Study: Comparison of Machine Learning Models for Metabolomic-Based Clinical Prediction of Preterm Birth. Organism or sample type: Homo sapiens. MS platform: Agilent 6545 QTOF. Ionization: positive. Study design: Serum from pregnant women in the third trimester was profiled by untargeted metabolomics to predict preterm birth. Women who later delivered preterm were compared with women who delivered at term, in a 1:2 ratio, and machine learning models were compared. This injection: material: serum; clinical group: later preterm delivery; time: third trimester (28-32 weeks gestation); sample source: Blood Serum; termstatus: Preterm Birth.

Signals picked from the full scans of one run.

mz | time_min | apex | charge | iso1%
186.112 | 3.13 | 5.2e2 | - | -
194.117 | 3.14 | 6.0e2 | - | -
172.133 | 3.15 | 3.1e3 | - | -
87.028 | 3.15 | 7.7e2 | - | -
144.081 | 3.15 | 5.5e2 | - | -
200.128 | 3.15 | 5.5e2 | - | -
251.055 | 3.16 | 9.1e2 | - | -
107.541 | 3.16 | 1.0e3 | - | -
319.135 | 3.16 | 6.5e2 | - | -
219.053 | 3.17 | 3.0e3 | - | -
204.158 | 3.17 | 8.7e2 | - | -
277.124 | 3.17 | 6.6e2 | - | -
212.093 | 3.17 | 5.2e2 | - | -
183.063 | 3.18 | 2.9e3 | - | -
224.089 | 3.18 | 2.2e3 | - | -
225.122 | 3.19 | 5.6e2 | - | -
471.229 | 3.19 | 5.2e2 | - | -
173.080 | 3.19 | 1.1e3 | - | -
195.110 | 3.20 | 2.6e3 | 1 | 13
319.161 | 3.20 | 2.1e3 | - | -
242.100 | 3.20 | 1.0e3 | - | -
210.074 | 3.20 | 5.1e2 | - | -
168.100 | 3.20 | 1.0e3 | - | -
235.055 | 3.20 | 6.0e2 | - | -
193.083 | 3.21 | 1.0e3 | - | -
126.055 | 3.21 | 1.4e3 | - | -
211.093 | 3.22 | 3.4e3 | - | -
185.128 | 3.22 | 2.9e3 | - | -
247.115 | 3.22 | 1.4e3 | - | -
146.117 | 3.22 | 1.1e3 | - | -
108.044 | 3.22 | 9.9e2 | - | -
231.083 | 3.22 | 6.4e2 | - | -
155.069 | 3.22 | 6.2e2 | - | -
125.986 | 3.23 | 3.9e3 | - | -
221.089 | 3.23 | 2.6e3 | - | -
227.052 | 3.23 | 9.0e2 | - | -
258.206 | 3.23 | 6.7e2 | - | -
100.112 | 3.23 | 6.2e2 | - | -
303.104 | 3.24 | 7.8e2 | - | -
143.070 | 3.25 | 1.2e3 | - | -
165.052 | 3.25 | 6.3e2 | - | -
214.143 | 3.25 | 1.3e3 | - | -
253.067 | 3.25 | 5.4e2 | - | -
261.121 | 3.26 | 2.6e3 | 1 | 12
208.094 | 3.26 | 1.6e3 | - | -
334.172 | 3.26 | 6.4e2 | - | -
249.064 | 3.27 | 8.2e2 | - | -
491.655 | 3.28 | 3.8e3 | 2 | 40
472.682 | 3.28 | 2.2e3 | 2 | 45
944.356 | 3.28 | 1.9e3 | 1 | 42
165.112 | 3.28 | 1.7e3 | - | -
140.143 | 3.28 | 9.5e2 | - | -
102.033 | 3.28 | 6.8e2 | - | -
201.073 | 3.29 | 2.7e3 | - | -
244.128 | 3.29 | 2.5e3 | - | -
966.338 | 3.29 | 2.4e3 | 1 | 37
323.156 | 3.29 | 2.2e3 | - | -
276.143 | 3.29 | 1.7e3 | 1 | 15
153.052 | 3.29 | 1.2e3 | - | -
175.034 | 3.29 | 1.1e3 | - | -
283.164 | 3.29 | 8.8e2 | - | -
169.017 | 3.29 | 8.4e2 | - | -
335.156 | 3.29 | 7.1e2 | - | -
105.525 | 3.30 | 5.2e2 | - | -
273.130 | 3.30 | 1.4e3 | - | -
196.095 | 3.30 | 8.0e2 | - | -
164.068 | 3.30 | 7.3e2 | - | -
250.104 | 3.31 | 9.4e2 | - | -
189.075 | 3.31 | 6.9e2 | - | -
256.115 | 3.31 | 5.0e2 | - | -
258.169 | 3.31 | 2.2e3 | - | -
222.112 | 3.32 | 7.2e2 | - | -
191.092 | 3.33 | 7.4e2 | - | -
173.080 | 3.33 | 1.3e3 | - | -
152.070 | 3.33 | 5.1e2 | - | -
270.129 | 3.34 | 5.2e2 | - | -
197.128 | 3.34 | 5.2e2 | - | -
195.112 | 3.35 | 8.6e2 | - | -
171.062 | 3.35 | 6.0e2 | - | -
199.058 | 3.35 | 2.4e3 | - | -
582.297 | 3.35 | 1.5e3 | - | -
269.119 | 3.35 | 1.0e3 | - | -
220.057 | 3.35 | 5.5e2 | - | -
542.293 | 3.36 | 3.3e3 | 1 | 22
195.074 | 3.36 | 1.4e3 | - | -
228.122 | 3.36 | 5.4e2 | - | -
124.041 | 3.36 | 5.4e2 | - | -
254.100 | 3.36 | 7.0e2 | - | -
242.070 | 3.36 | 5.1e2 | - | -
145.086 | 3.37 | 1.3e3 | - | -
167.997 | 3.37 | 1.0e3 | - | -
109.064 | 3.37 | 7.6e2 | - | -
229.104 | 3.37 | 3.7e3 | 1 | 10
367.148 | 3.37 | 2.6e3 | 1 | 18
247.048 | 3.37 | 2.2e3 | - | -
260.149 | 3.37 | 1.3e3 | - | -
351.151 | 3.37 | 1.1e3 | - | -
277.116 | 3.37 | 8.1e2 | - | -
191.029 | 3.37 | 6.7e2 | - | -
169.047 | 3.37 | 6.4e2 | - | -
432.208 | 3.38 | 1.5e3 | 1 | 21
334.172 | 3.38 | 1.2e3 | - | -
337.173 | 3.38 | 5.5e2 | - | -
243.183 | 3.39 | 3.8e3 | 2 | 26
241.068 | 3.39 | 1.7e3 | - | -
367.182 | 3.39 | 1.5e3 | - | -
184.097 | 3.39 | 1.2e3 | - | -
61.007 | 3.39 | 1.2e3 | - | -
485.356 | 3.39 | 1.1e3 | - | -
228.131 | 3.39 | 8.4e2 | - | -
237.073 | 3.39 | 6.5e2 | - | -
163.034 | 3.39 | 1.8e3 | - | -
202.108 | 3.39 | 1.0e3 | - | -
395.177 | 3.40 | 1.0e3 | - | -
425.187 | 3.40 | 8.3e2 | - | -
203.025 | 3.40 | 6.8e2 | - | -
170.081 | 3.40 | 6.0e2 | - | -
255.120 | 3.40 | 5.7e2 | - | -
437.310 | 3.40 | 5.1e2 | - | -
321.141 | 3.40 | 1.7e3 | - | -
409.192 | 3.40 | 6.7e2 | - | -
299.157 | 3.40 | 6.4e2 | - | -
316.162 | 3.40 | 5.9e2 | - | -
298.095 | 3.40 | 5.5e2 | - | -
219.073 | 3.40 | 5.3e2 | - | -
178.084 | 3.41 | 1.1e3 | - | -
194.079 | 3.41 | 6.9e2 | - | -
294.148 | 3.41 | 5.6e2 | - | -
120.080 | 3.41 | 1.4e3 | - | -
189.123 | 3.41 | 9.0e2 | - | -
233.089 | 3.41 | 8.9e2 | - | -
239.148 | 3.42 | 2.8e3 | - | -
358.181 | 3.42 | 5.1e2 | - | -
293.146 | 3.42 | 3.6e3 | - | -
187.089 | 3.42 | 1.8e3 | - | -
201.109 | 3.42 | 1.6e3 | - | -
225.122 | 3.42 | 1.5e3 | - | -
323.100 | 3.42 | 9.1e2 | - | -
256.174 | 3.42 | 6.9e2 | - | -
139.051 | 3.43 | 1.2e3 | - | -
89.059 | 3.43 | 6.0e2 | - | -
87.028 | 3.44 | 1.1e3 | - | -
107.541 | 3.44 | 7.1e2 | - | -
307.161 | 3.44 | 5.4e2 | - | -
548.378 | 3.44 | 5.3e2 | - | -
219.053 | 3.44 | 1.9e3 | - | -
223.144 | 3.44 | 1.3e3 | - | -
73.064 | 3.44 | 8.1e2 | - | -
133.051 | 3.44 | 5.1e2 | - | -
166.084 | 3.45 | 3.4e3 | 1 | 10
111.044 | 3.45 | 1.5e3 | - | -
167.002 | 3.45 | 1.4e3 | - | -
173.018 | 3.45 | 1.3e3 | - | -
144.102 | 3.45 | 1.2e3 | - | -
569.291 | 3.45 | 8.1e2 | - | -
130.527 | 3.45 | 7.6e2 | - | -
241.154 | 3.45 | 5.8e2 | - | -
117.102 | 3.46 | 1.5e3 | - | -
151.039 | 3.46 | 7.8e2 | - | -
180.063 | 3.46 | 7.6e2 | - | -
205.044 | 3.46 | 6.8e2 | - | -
346.173 | 3.46 | 6.4e2 | - | -
200.128 | 3.46 | 1.2e3 | - | -
693.365 | 3.46 | 6.4e2 | - | -
542.293 | 3.47 | 3.2e3 | 1 | 30
478.250 | 3.47 | 2.0e3 | 1 | 23
271.078 | 3.47 | 5.9e2 | - | -
257.098 | 3.47 | 2.1e3 | - | -
379.182 | 3.47 | 1.8e3 | 1 | 18
195.063 | 3.47 | 1.0e3 | - | -
221.170 | 3.47 | 7.9e2 | - | -
390.199 | 3.48 | 3.6e3 | 1 | 18
275.109 | 3.48 | 3.3e3 | - | -
267.133 | 3.48 | 1.7e3 | - | -
249.061 | 3.48 | 1.6e3 | - | -
143.072 | 3.48 | 1.6e3 | - | -
302.147 | 3.48 | 1.5e3 | - | -
160.076 | 3.48 | 1.2e3 | - | -
117.057 | 3.48 | 1.0e3 | - | -
270.096 | 3.48 | 9.3e2 | - | -
115.054 | 3.48 | 6.5e2 | - | -
409.186 | 3.49 | 2.8e3 | 1 | 20
130.065 | 3.49 | 2.4e3 | 1 | 12
394.232 | 3.49 | 2.1e3 | 1 | 23
462.219 | 3.49 | 5.5e2 | - | -
447.132 | 3.49 | 5.3e2 | - | -
335.090 | 3.49 | 5.1e2 | - | -
431.225 | 3.49 | 3.5e3 | - | -
142.064 | 3.49 | 1.1e3 | - | -
228.084 | 3.49 | 8.2e2 | - | -
206.079 | 3.49 | 7.2e2 | - | -
152.070 | 3.49 | 5.3e2 | - | -
306.039 | 3.49 | 5.3e2 | - | -
142.538 | 3.49 | 5.3e2 | - | -
122.025 | 3.49 | 5.3e2 | - | -
266.099 | 3.50 | 1.4e3 | - | -
515.282 | 3.50 | 1.2e3 | 1 | 28
289.048 | 3.50 | 8.8e2 | - | -
91.054 | 3.50 | 6.6e2 | - | -
635.323 | 3.50 | 5.3e2 | - | -
372.188 | 3.50 | 3.7e3 | - | -
305.154 | 3.50 | 3.5e3 | 1 | 12
271.114 | 3.50 | 2.7e3 | 1 | 13
238.106 | 3.50 | 1.5e3 | - | -
301.124 | 3.50 | 1.3e3 | - | -
136.073 | 3.51 | 1.8e3 | - | -
464.235 | 3.51 | 1.5e3 | 1 | 26
346.180 | 3.51 | 1.2e3 | - | -
200.090 | 3.51 | 1.5e3 | - | -
299.112 | 3.51 | 6.6e2 | - | -
289.124 | 3.52 | 3.2e3 | 1 | 12
373.191 | 3.52 | 7.9e2 | - | -
269.098 | 3.53 | 3.6e3 | - | -
172.052 | 3.53 | 1.7e3 | - | -
255.131 | 3.53 | 6.7e2 | - | -
259.114 | 3.53 | 1.0e3 | - | -
174.049 | 3.53 | 6.4e2 | - | -
185.114 | 3.53 | 5.6e2 | - | -
236.128 | 3.54 | 2.7e3 | 1 | 15
197.128 | 3.54 | 1.1e3 | - | -
240.121 | 3.54 | 9.9e2 | - | -
445.240 | 3.55 | 3.7e3 | 1 | 25
237.159 | 3.55 | 2.3e3 | - | -
189.123 | 3.55 | 1.3e3 | - | -
115.075 | 3.55 | 1.0e3 | - | -
315.140 | 3.55 | 8.1e2 | - | -
168.064 | 3.55 | 6.7e2 | - | -
255.083 | 3.55 | 6.5e2 | - | -
303.094 | 3.55 | 6.3e2 | - | -
233.063 | 3.55 | 1.5e3 | - | -
602.312 | 3.55 | 1.5e3 | 1 | 36
173.107 | 3.55 | 1.2e3 | - | -
284.159 | 3.55 | 1.0e3 | - | -
102.091 | 3.55 | 7.5e2 | - | -
199.156 | 3.55 | 6.9e2 | - | -
506.245 | 3.56 | 3.2e3 | 1 | 24
177.051 | 3.56 | 8.5e2 | - | -
231.169 | 3.56 | 2.2e3 | - | -
167.068 | 3.56 | 7.2e2 | - | -
388.183 | 3.56 | 5.2e2 | - | -
337.172 | 3.57 | 1.1e3 | - | -
171.062 | 3.57 | 7.3e2 | - | -
253.154 | 3.57 | 6.0e2 | - | -
189.013 | 3.57 | 5.6e2 | - | -
404.214 | 3.57 | 2.7e3 | 1 | 18
291.132 | 3.57 | 8.1e2 | - | -
242.106 | 3.57 | 8.0e2 | - | -
215.022 | 3.57 | 5.4e2 | - | -
556.308 | 3.57 | 5.4e2 | - | -
97.991 | 3.58 | 6.1e2 | - | -
105.525 | 3.58 | 3.7e3 | - | -
305.096 | 3.58 | 3.4e3 | 1 | 12
319.162 | 3.58 | 2.4e3 | 1 | 19
299.145 | 3.58 | 2.0e3 | 1 | 21
327.078 | 3.58 | 1.9e3 | - | -
131.036 | 3.58 | 1.8e3 | - | -
261.064 | 3.58 | 1.4e3 | - | -
448.240 | 3.58 | 1.2e3 | 1 | 30
299.079 | 3.58 | 1.0e3 | - | -
582.297 | 3.58 | 1.0e3 | 1 | 29
96.520 | 3.58 | 1.0e3 | - | -
226.015 | 3.58 | 7.5e2 | - | -
193.045 | 3.58 | 6.5e2 | - | -
331.134 | 3.58 | 5.4e2 | - | -
261.141 | 3.59 | 3.5e3 | 1 | 17
150.043 | 3.59 | 1.7e3 | - | -
543.286 | 3.59 | 1.7e3 | 1 | 24
240.158 | 3.59 | 5.3e2 | - | -
126.091 | 3.60 | 3.4e3 | - | -
113.060 | 3.60 | 3.2e3 | - | -
151.032 | 3.60 | 3.1e3 | 1 | 13
432.209 | 3.60 | 2.6e3 | 1 | 22
545.292 | 3.60 | 2.2e3 | 1 | 25
103.590 | 3.60 | 1.5e3 | - | -
210.043 | 3.60 | 1.1e3 | - | -
165.138 | 3.60 | 8.0e2 | - | -
56.049 | 3.60 | 7.4e2 | - | -
177.069 | 3.60 | 6.9e2 | - | -
195.149 | 3.60 | 6.1e2 | - | -
273.156 | 3.60 | 5.1e2 | - | -
243.119 | 3.60 | 1.3e3 | - | -
617.313 | 3.60 | 1.2e3 | - | -
410.227 | 3.60 | 1.1e3 | 1 | 23
200.128 | 3.60 | 8.1e2 | - | -
345.150 | 3.61 | 2.1e3 | - | -
418.226 | 3.61 | 1.7e3 | 1 | 25
148.112 | 3.61 | 9.3e2 | - | -
298.125 | 3.61 | 6.3e2 | - | -
182.079 | 3.61 | 2.2e3 | - | -
221.078 | 3.62 | 2.4e3 | - | -
158.118 | 3.62 | 2.2e3 | - | -
154.084 | 3.62 | 1.0e3 | - | -
211.057 | 3.62 | 7.7e2 | - | -
132.102 | 3.62 | 7.6e2 | - | -
208.094 | 3.62 | 1.3e3 | - | -
275.136 | 3.62 | 9.9e2 | - | -
263.080 | 3.62 | 7.4e2 | - | -
271.165 | 3.62 | 7.3e2 | - | -
303.140 | 3.63 | 2.5e3 | 1 | 15
168.100 | 3.63 | 9.9e2 | - | -
259.078 | 3.63 | 1.2e3 | - | -
227.124 | 3.63 | 5.5e2 | - | -
228.133 | 3.64 | 5.5e2 | - | -
189.123 | 3.65 | 1.9e3 | - | -
437.223 | 3.65 | 6.8e2 | - | -
467.175 | 3.66 | 5.7e2 | - | -
245.099 | 3.67 | 3.0e3 | 1 | 12
311.126 | 3.67 | 5.5e2 | - | -
124.007 | 3.67 | 5.5e2 | - | -
102.091 | 3.68 | 3.3e3 | - | -
171.099 | 3.68 | 1.2e3 | - | -
96.080 | 3.68 | 7.4e2 | - | -
153.578 | 3.68 | 6.1e2 | - | -
107.966 | 3.68 | 5.3e2 | - | -
133.064 | 3.68 | 5.2e2 | - | -
122.546 | 3.68 | 5.1e2 | - | -
198.044 | 3.68 | 3.3e3 | - | -
208.133 | 3.68 | 2.8e3 | - | -
117.549 | 3.68 | 2.0e3 | - | -
234.109 | 3.68 | 1.5e3 | - | -
413.214 | 3.68 | 1.2e3 | 1 | 32
76.523 | 3.68 | 6.1e2 | - | -
125.536 | 3.69 | 6.3e2 | - | -
283.165 | 3.70 | 7.0e2 | - | -
172.097 | 3.70 | 6.7e2 | - | -
155.154 | 3.70 | 5.4e2 | - | -
255.170 | 3.70 | 2.8e3 | 1 | 16
184.097 | 3.70 | 1.1e3 | - | -
158.096 | 3.71 | 1.5e3 | - | -
344.156 | 3.71 | 1.1e3 | - | -
265.153 | 3.72 | 1.2e3 | - | -
161.064 | 3.72 | 5.5e2 | - | -
300.200 | 3.72 | 5.3e2 | - | -
195.099 | 3.72 | 2.7e3 | 1 | 14
217.097 | 3.72 | 2.3e3 | 1 | 15
238.104 | 3.72 | 1.2e3 | - | -
283.171 | 3.72 | 6.7e2 | - | -
213.109 | 3.73 | 3.3e3 | 1 | 11
259.114 | 3.73 | 3.0e3 | - | -
209.136 | 3.73 | 1.0e3 | - | -
131.049 | 3.73 | 2.1e3 | - | -
136.046 | 3.73 | 6.9e2 | - | -
102.032 | 3.73 | 6.6e2 | - | -
207.063 | 3.74 | 2.1e3 | - | -
81.017 | 3.74 | 1.5e3 | - | -
110.536 | 3.74 | 8.4e2 | - | -
192.072 | 3.74 | 7.1e2 | - | -
130.030 | 3.74 | 6.4e2 | - | -
180.578 | 3.74 | 6.1e2 | - | -
200.164 | 3.74 | 5.2e2 | - | -
160.064 | 3.74 | 5.0e2 | - | -
225.043 | 3.74 | 2.4e3 | - | -
163.073 | 3.74 | 2.1e3 | - | -
122.044 | 3.74 | 1.9e3 | - | -
297.130 | 3.74 | 1.2e3 | - | -
187.096 | 3.74 | 1.2e3 | - | -
335.157 | 3.74 | 1.0e3 | - | -
243.054 | 3.74 | 1.0e3 | - | -
200.089 | 3.74 | 7.5e2 | - | -
273.129 | 3.74 | 5.7e2 | - | -
169.086 | 3.75 | 2.2e3 | - | -
240.120 | 3.75 | 2.1e3 | - | -
249.070 | 3.75 | 1.8e3 | - | -
151.077 | 3.75 | 1.1e3 | - | -
335.100 | 3.75 | 5.9e2 | - | -
653.361 | 3.76 | 2.3e3 | - | -
142.544 | 3.76 | 7.3e2 | - | -
252.133 | 3.77 | 1.5e3 | - | -
352.221 | 3.77 | 5.8e2 | - | -
330.177 | 3.77 | 1.8e3 | 1 | 21
159.112 | 3.77 | 1.1e3 | - | -
245.099 | 3.78 | 3.8e3 | 1 | 11
239.138 | 3.78 | 7.5e2 | - | -
129.102 | 3.78 | 1.6e3 | - | -
226.111 | 3.78 | 1.1e3 | - | -
155.107 | 3.78 | 6.5e2 | - | -
319.134 | 3.79 | 2.3e3 | - | -
359.166 | 3.79 | 1.7e3 | 1 | 18
140.107 | 3.79 | 1.4e3 | - | -
190.084 | 3.80 | 1.6e3 | - | -
254.135 | 3.80 | 9.2e2 | - | -
237.109 | 3.80 | 6.4e2 | - | -
418.228 | 3.80 | 6.3e2 | - | -
321.049 | 3.80 | 5.1e2 | - | -
193.084 | 3.81 | 2.0e3 | - | -
133.538 | 3.81 | 1.6e3 | - | -
144.102 | 3.81 | 1.7e3 | - | -
617.313 | 3.81 | 1.2e3 | 1 | 32
448.240 | 3.81 | 1.2e3 | 1 | 30
556.308 | 3.81 | 1.0e3 | - | -
388.182 | 3.81 | 6.2e2 | - | -
113.025 | 3.81 | 5.3e2 | - | -
171.112 | 3.82 | 2.6e3 | - | -
239.088 | 3.82 | 1.6e3 | - | -
125.107 | 3.82 | 1.1e3 | - | -
432.208 | 3.82 | 7.6e2 | - | -
483.256 | 3.82 | 2.2e3 | 1 | 27
178.083 | 3.83 | 2.7e3 | - | -
271.114 | 3.83 | 2.6e3 | - | -
315.146 | 3.83 | 5.3e2 | - | -
